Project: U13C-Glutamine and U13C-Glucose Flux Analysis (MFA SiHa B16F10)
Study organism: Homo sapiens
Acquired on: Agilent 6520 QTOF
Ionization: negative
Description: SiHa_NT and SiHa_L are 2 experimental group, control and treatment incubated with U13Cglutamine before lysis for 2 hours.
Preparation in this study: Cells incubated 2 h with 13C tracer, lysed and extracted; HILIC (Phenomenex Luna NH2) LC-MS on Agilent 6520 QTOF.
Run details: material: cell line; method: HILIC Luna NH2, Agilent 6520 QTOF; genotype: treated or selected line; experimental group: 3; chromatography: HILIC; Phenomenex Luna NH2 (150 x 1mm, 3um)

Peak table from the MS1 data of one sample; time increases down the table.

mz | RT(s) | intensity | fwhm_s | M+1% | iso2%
269.978 | 610 | 1.7e3 | 27 | - | -
227.199 | 610 | 1.3e3 | 7 | - | -
237.090 | 610 | 1.2e3 | 15 | - | -
88.041 | 611 | 3.4e3 | 22 | - | -
276.060 | 611 | 3.2e3 | 17 | - | -
144.031 | 611 | 1.6e3 | 17 | - | -
116.070 | 611 | 1.3e3 | 21 | - | -
216.085 | 612 | 4.3e3 | 12 | - | -
445.198 | 612 | 2.1e3 | 15 | - | -
278.062 | 612 | 1.4e3 | 11 | - | -
140.012 | 614 | 2.6e3 | 28 | - | -
451.083 | 615 | 1.3e3 | 17 | - | -
804.607 | 616 | 2.4e3 | 33 | - | -
225.066 | 616 | 1.2e3 | 8 | - | -
144.064 | 616 | 1.2e3 | 14 | - | -
391.101 | 617 | 2.0e3 | 8 | - | -
832.609 | 617 | 1.7e3 | 36 | 55 | -
185.995 | 617 | 1.7e3 | 8 | - | -
818.592 | 617 | 1.6e3 | 34 | 53 | -
208.070 | 618 | 1.5e3 | 8 | - | -
329.962 | 618 | 1.3e3 | 18 | - | -
275.105 | 618 | 1.1e3 | 15 | - | -
805.612 | 619 | 1.5e3 | 28 | - | -
248.972 | 620 | 3.4e3 | 95 | - | -
331.110 | 620 | 2.4e3 | 37 | - | -
274.050 | 620 | 2.2e3 | 19 | - | -
305.083 | 620 | 1.2e3 | 14 | - | -
156.946 | 620 | 1.2e3 | 12 | - | -
185.993 | 621 | 2.2e3 | 14 | - | -
287.141 | 621 | 2.1e3 | 16 | 37 | -
325.031 | 621 | 2.0e3 | 17 | - | -
329.089 | 621 | 1.2e3 | 14 | - | -
304.062 | 622 | 1.5e3 | 13 | - | -
287.144 | 623 | 1.9e3 | 10 | - | -
150.016 | 623 | 1.7e3 | 9 | - | -
340.107 | 623 | 1.5e3 | 14 | - | -
233.047 | 624 | 1.2e3 | 10 | - | -
234.003 | 625 | 1.6e3 | 18 | - | -
227.201 | 625 | 1.6e3 | 77 | - | -
134.046 | 625 | 1.4e3 | 37 | - | -
236.054 | 626 | 2.2e3 | 9 | - | -
230.916 | 627 | 1.4e3 | 14 | - | -
215.042 | 628 | 1.7e3 | 11 | - | -
156.952 | 629 | 1.5e3 | 12 | - | -
289.066 | 629 | 1.5e3 | 9 | - | -
176.926 | 629 | 1.2e3 | 15 | - | -
635.207 | 629 | 1.2e3 | 29 | - | -
296.051 | 630 | 2.0e3 | 11 | - | -
152.938 | 630 | 1.9e3 | 27 | - | -
289.062 | 630 | 1.6e3 | 17 | - | -
282.008 | 630 | 1.3e3 | 8 | - | -
233.042 | 630 | 1.2e3 | 7 | - | -
352.859 | 631 | 1.5e3 | 18 | - | -
254.905 | 631 | 1.3e3 | 20 | - | -
155.947 | 631 | 1.2e3 | 52 | - | -
129.044 | 631 | 1.2e3 | 5 | - | -
286.910 | 632 | 1.5e3 | 19 | - | -
230.919 | 632 | 1.2e3 | 9 | - | -
292.891 | 634 | 1.7e3 | 15 | - | -
174.045 | 634 | 1.4e3 | 26 | - | -
236.064 | 635 | 3.4e3 | 22 | - | -
336.905 | 635 | 2.2e3 | 32 | - | -
188.939 | 635 | 2.1e3 | 23 | - | -
157.122 | 635 | 1.6e3 | 49 | - | -
116.035 | 636 | 3.9e3 | 20 | - | -
116.069 | 636 | 1.3e3 | 33 | - | -
198.964 | 637 | 2.7e3 | 31 | - | -
168.027 | 638 | 1.9e3 | 17 | - | -
204.004 | 638 | 1.2e3 | 22 | - | -
74.025 | 640 | 3.7e3 | 20 | - | -
258.048 | 640 | 2.6e3 | 30 | - | -
336.960 | 640 | 2.0e3 | 26 | - | -
340.049 | 640 | 1.7e3 | 33 | - | -
304.938 | 640 | 1.6e3 | 39 | - | -
171.138 | 640 | 1.1e3 | 56 | - | -
92.035 | 641 | 1.7e3 | 16 | - | -
289.069 | 641 | 1.6e3 | 5 | - | -
380.931 | 641 | 1.2e3 | 16 | - | -
156.028 | 642 | 1.3e3 | 31 | - | -
418.918 | 643 | 1.7e3 | 7 | - | -
118.050 | 644 | 3.0e3 | 40 | - | -
228.049 | 644 | 2.9e3 | 23 | - | -
304.099 | 644 | 1.2e3 | 11 | - | -
261.064 | 644 | 1.2e3 | 12 | - | -
498.199 | 644 | 1.1e3 | 8 | - | -
221.053 | 645 | 1.7e3 | 18 | - | -
280.131 | 645 | 1.6e3 | 12 | - | -
174.042 | 645 | 1.4e3 | 8 | - | -
89.024 | 645 | 1.3e3 | 12 | - | -
257.046 | 646 | 2.6e3 | 23 | - | -
198.967 | 646 | 2.6e3 | 37 | - | -
272.115 | 647 | 1.9e3 | 7 | - | -
418.912 | 647 | 1.7e3 | 6 | - | -
270.942 | 647 | 1.5e3 | 21 | - | -
568.891 | 647 | 1.2e3 | 35 | - | -
442.136 | 648 | 1.9e3 | 25 | - | -
321.132 | 648 | 1.4e3 | 17 | - | -
500.900 | 648 | 1.4e3 | 7 | - | -
422.052 | 648 | 1.2e3 | 45 | - | -
764.820 | 648 | 1.1e3 | 7 | - | -
330.992 | 650 | 1.2e3 | 14 | - | -
650.884 | 651 | 1.2e3 | 8 | - | -
314.950 | 651 | 1.2e3 | 22 | - | -
386.942 | 652 | 1.8e3 | 41 | - | -
339.046 | 652 | 1.5e3 | 45 | - | -
418.937 | 653 | 1.5e3 | 6 | - | -
522.936 | 654 | 4.2e3 | 16 | - | -
768.888 | 654 | 1.2e3 | 6 | 51 | -
216.019 | 655 | 3.6e3 | 22 | - | -
314.964 | 655 | 1.3e3 | 29 | - | -
711.883 | 655 | 1.2e3 | 8 | - | -
428.019 | 656 | 1.7e3 | 14 | - | -
770.855 | 656 | 1.3e3 | 8 | - | -
706.844 | 657 | 1.2e3 | 11 | - | -
336.961 | 658 | 1.6e3 | 22 | - | -
200.053 | 658 | 1.5e3 | 29 | - | -
466.180 | 658 | 1.1e3 | 6 | - | -
468.942 | 659 | 2.0e3 | 26 | - | -
622.874 | 659 | 1.2e3 | 6 | - | -
289.064 | 660 | 1.9e3 | 15 | - | -
664.875 | 660 | 1.2e3 | 20 | - | -
808.840 | 660 | 1.1e3 | 12 | - | -
139.043 | 661 | 4.2e3 | 26 | - | -
273.629 | 661 | 3.3e3 | 23 | - | -
686.928 | 661 | 2.1e3 | 12 | - | -
848.809 | 661 | 1.2e3 | 9 | - | -
605.945 | 661 | 1.2e3 | 11 | - | -
544.922 | 662 | 2.2e3 | 45 | - | -
289.064 | 662 | 2.0e3 | 53 | - | -
716.919 | 662 | 1.5e3 | 19 | - | -
418.911 | 662 | 1.5e3 | 14 | - | -
392.288 | 662 | 1.3e3 | 19 | - | -
314.129 | 662 | 1.3e3 | 13 | - | -
664.868 | 662 | 1.2e3 | 12 | - | -
118.970 | 663 | 2.2e3 | 69 | - | -
274.126 | 663 | 2.1e3 | 19 | - | -
307.114 | 663 | 1.7e3 | 16 | - | -
321.133 | 664 | 1.8e3 | 19 | - | -
200.054 | 664 | 1.5e3 | 50 | - | -
778.969 | 664 | 1.3e3 | 6 | - | -
706.852 | 664 | 1.2e3 | 11 | - | -
766.810 | 664 | 1.2e3 | 10 | - | -
764.836 | 665 | 1.3e3 | 10 | - | -
786.862 | 666 | 1.3e3 | 16 | - | -
730.892 | 666 | 1.2e3 | 12 | - | -
380.104 | 667 | 2.0e3 | 26 | - | -
484.987 | 667 | 1.3e3 | 19 | - | -
982.983 | 668 | 1.2e3 | 14 | - | -
211.069 | 669 | 1.9e3 | 61 | - | -
650.890 | 669 | 1.7e3 | 23 | - | -
880.020 | 669 | 1.5e3 | 84 | - | -
339.157 | 669 | 1.2e3 | 17 | - | -
816.862 | 669 | 1.2e3 | 6 | - | -
598.947 | 670 | 2.2e3 | 8 | - | -
396.971 | 670 | 1.6e3 | 39 | - | -
690.968 | 670 | 1.5e3 | 18 | - | -
272.104 | 670 | 1.2e3 | 8 | - | -
174.053 | 671 | 1.9e3 | 16 | - | -
462.106 | 671 | 1.6e3 | 27 | - | -
446.969 | 671 | 1.4e3 | 38 | - | -
353.141 | 671 | 1.2e3 | 33 | - | -
537.337 | 671 | 1.2e3 | 18 | - | -
307.114 | 672 | 2.1e3 | 20 | - | -
248.978 | 672 | 1.5e3 | 21 | - | -
462.266 | 672 | 1.2e3 | 15 | - | -
298.102 | 673 | 4.5e3 | 25 | - | -
232.924 | 673 | 1.4e3 | 8 | - | -
770.865 | 673 | 1.3e3 | 20 | - | -
762.954 | 674 | 2.0e3 | 31 | - | -
716.032 | 674 | 1.6e3 | 4 | - | -
607.379 | 674 | 1.3e3 | 26 | - | -
706.868 | 674 | 1.2e3 | 8 | - | -
896.871 | 674 | 1.2e3 | 20 | - | -
551.316 | 674 | 1.1e3 | 10 | - | -
391.288 | 675 | 4.2e3 | 108 | - | -
774.961 | 675 | 2.8e3 | 58 | - | -
874.900 | 675 | 2.7e3 | 67 | - | -
608.979 | 675 | 2.4e3 | 59 | - | -
628.890 | 675 | 2.0e3 | 32 | - | -
762.949 | 675 | 1.9e3 | 11 | - | -
690.979 | 675 | 1.9e3 | 28 | - | -
704.868 | 675 | 1.4e3 | 17 | - | -
339.048 | 675 | 1.3e3 | 64 | - | -
552.033 | 676 | 4.0e3 | 59 | - | -
202.053 | 676 | 1.9e3 | 32 | - | -
261.128 | 676 | 1.6e3 | 38 | - | -
816.882 | 676 | 1.5e3 | 16 | - | -
786.872 | 676 | 1.4e3 | 20 | - | -
407.159 | 676 | 1.3e3 | 54 | - | -
406.240 | 676 | 1.1e3 | 11 | - | -
686.933 | 677 | 2.9e3 | 45 | - | -
599.234 | 677 | 2.5e3 | 68 | - | -
628.901 | 677 | 2.3e3 | 12 | - | -
412.997 | 677 | 2.1e3 | 97 | - | -
275.107 | 677 | 1.4e3 | 51 | - | -
402.990 | 677 | 1.3e3 | 49 | - | -
528.956 | 677 | 1.3e3 | 20 | - | -
511.312 | 677 | 1.1e3 | 27 | - | -
373.010 | 678 | 3.0e3 | 53 | - | -
493.992 | 678 | 2.7e3 | 91 | - | -
